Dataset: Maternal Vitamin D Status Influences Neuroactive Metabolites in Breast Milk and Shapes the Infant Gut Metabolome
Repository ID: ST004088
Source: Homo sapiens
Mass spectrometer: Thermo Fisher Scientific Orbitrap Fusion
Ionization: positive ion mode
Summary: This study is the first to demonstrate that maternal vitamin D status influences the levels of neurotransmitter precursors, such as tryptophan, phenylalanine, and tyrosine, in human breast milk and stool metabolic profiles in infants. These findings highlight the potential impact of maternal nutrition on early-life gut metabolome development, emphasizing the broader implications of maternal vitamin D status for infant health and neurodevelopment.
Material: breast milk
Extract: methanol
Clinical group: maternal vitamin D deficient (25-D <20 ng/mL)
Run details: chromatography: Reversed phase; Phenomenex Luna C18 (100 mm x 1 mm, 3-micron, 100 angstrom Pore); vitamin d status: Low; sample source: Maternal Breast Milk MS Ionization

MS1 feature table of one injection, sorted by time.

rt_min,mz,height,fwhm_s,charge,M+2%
19.28,414.215,6.4e4,12,1,10
19.29,129.055,1.0e5,3,-,-
19.29,228.120,9.2e4,11,-,-
19.29,475.176,4.4e4,10,-,-
19.29,216.612,2.7e4,9,-,-
19.29,400.248,1.9e4,11,-,-
19.29,419.301,1.6e4,12,-,-
19.29,432.179,1.3e4,9,-,-
19.30,437.312,9.0e4,14,1,-
19.30,235.608,2.5e4,11,-,-
19.31,376.276,5.7e4,6,-,-
19.32,423.323,2.2e4,18,-,-
19.32,449.348,1.8e4,22,-,-
19.32,220.131,1.2e4,8,-,-
19.33,121.065,3.3e4,11,-,-
19.33,434.312,2.5e4,15,1,-
19.33,377.256,2.5e4,3,-,-
19.33,393.273,1.6e4,3,-,-
19.35,129.055,1.1e5,4,-,-
19.37,307.248,1.9e4,11,-,-
19.38,371.369,1.3e4,8,-,-
19.42,345.146,1.3e4,9,-,-
19.42,371.300,4.9e4,4,1,-
19.43,387.193,4.6e4,9,1,-
19.44,371.300,5.6e4,4,1,-
19.44,112.520,1.4e4,21,-,-
19.50,371.329,7.8e4,34,-,-
19.51,129.055,1.1e5,2,-,-
19.51,371.366,1.7e4,10,-,-
19.52,372.304,1.6e4,7,-,-
19.52,346.107,1.4e4,10,-,-
19.57,129.055,1.1e5,7,-,-
19.60,371.344,1.4e4,14,-,-
19.61,371.340,2.2e4,12,-,-
19.61,159.149,2.8e4,11,-,-
19.67,129.055,1.1e5,4,-,-
19.67,371.300,5.8e4,6,-,-
19.67,209.190,2.8e4,17,1,-
19.68,311.081,1.2e4,10,-,-
19.69,183.138,1.8e4,17,-,-
19.71,371.300,7.5e4,10,1,-
19.73,415.211,1.2e5,10,1,5
19.73,460.269,2.2e4,9,1,-
19.73,191.179,1.6e4,19,-,-
19.74,432.238,4.2e4,9,1,-
19.74,343.266,2.6e4,132,-,-
19.74,223.169,2.0e4,18,-,-
19.74,371.365,1.6e4,5,-,-
19.77,175.112,2.0e4,21,-,-
19.77,178.123,1.4e4,11,-,-
19.77,392.136,1.2e4,10,-,-
19.79,217.085,1.6e4,8,-,-
19.80,296.194,1.2e4,10,-,-
19.81,394.107,1.2e4,10,-,-
19.82,299.081,1.6e4,9,-,-
19.82,372.304,1.6e4,6,-,-
19.83,295.190,5.2e4,10,-,-
19.83,183.080,2.6e4,13,1,-
19.84,129.055,1.1e5,9,-,-
19.86,371.228,1.9e4,6,-,-
19.88,372.303,1.5e4,10,-,-
19.88,240.181,1.5e4,96,-,-
19.90,306.264,2.2e4,10,-,-
19.91,371.364,1.7e4,6,-,-
19.93,129.055,1.1e5,2,-,-
19.94,288.253,1.4e4,14,-,-
19.98,129.055,1.1e5,3,-,-
20.00,199.988,4.3e4,79,-,-
20.00,311.081,2.3e4,10,-,-
20.00,371.347,1.2e4,23,-,-
20.01,199.189,6.1e4,11,-,-
20.01,250.119,2.3e4,10,1,-
20.03,129.055,1.2e5,4,-,-
20.03,372.304,1.8e4,10,-,-
20.03,371.355,1.2e4,31,-,-
20.04,357.123,1.2e4,8,-,-
20.06,344.228,2.5e4,624,-,-
20.06,391.108,1.6e4,9,-,-
20.07,129.055,1.2e5,4,-,-
20.07,371.301,7.1e4,18,-,-
20.10,251.164,5.1e4,10,-,-
20.18,371.348,1.2e4,6,-,-
20.19,129.055,1.2e5,4,-,-
20.19,371.264,1.7e4,17,-,-
20.20,224.118,1.6e4,15,-,-
20.22,129.055,1.2e5,4,-,-
20.23,372.304,1.7e4,4,-,-
20.24,371.292,1.9e4,4,-,-
20.26,372.304,1.5e4,2,-,-
20.26,219.174,1.7e4,10,-,-
20.29,158.096,1.7e4,13,-,-
20.29,471.246,2.0e4,115,-,-
20.30,371.300,7.1e4,4,1,-
20.30,371.334,3.3e4,3,-,-
20.30,174.128,3.1e4,12,-,-
20.30,562.285,1.4e4,8,-,-
20.31,517.227,1.5e4,10,-,-
20.33,129.055,1.2e5,8,-,-
20.34,219.113,3.7e4,9,-,-
20.35,534.254,1.7e4,9,-,-
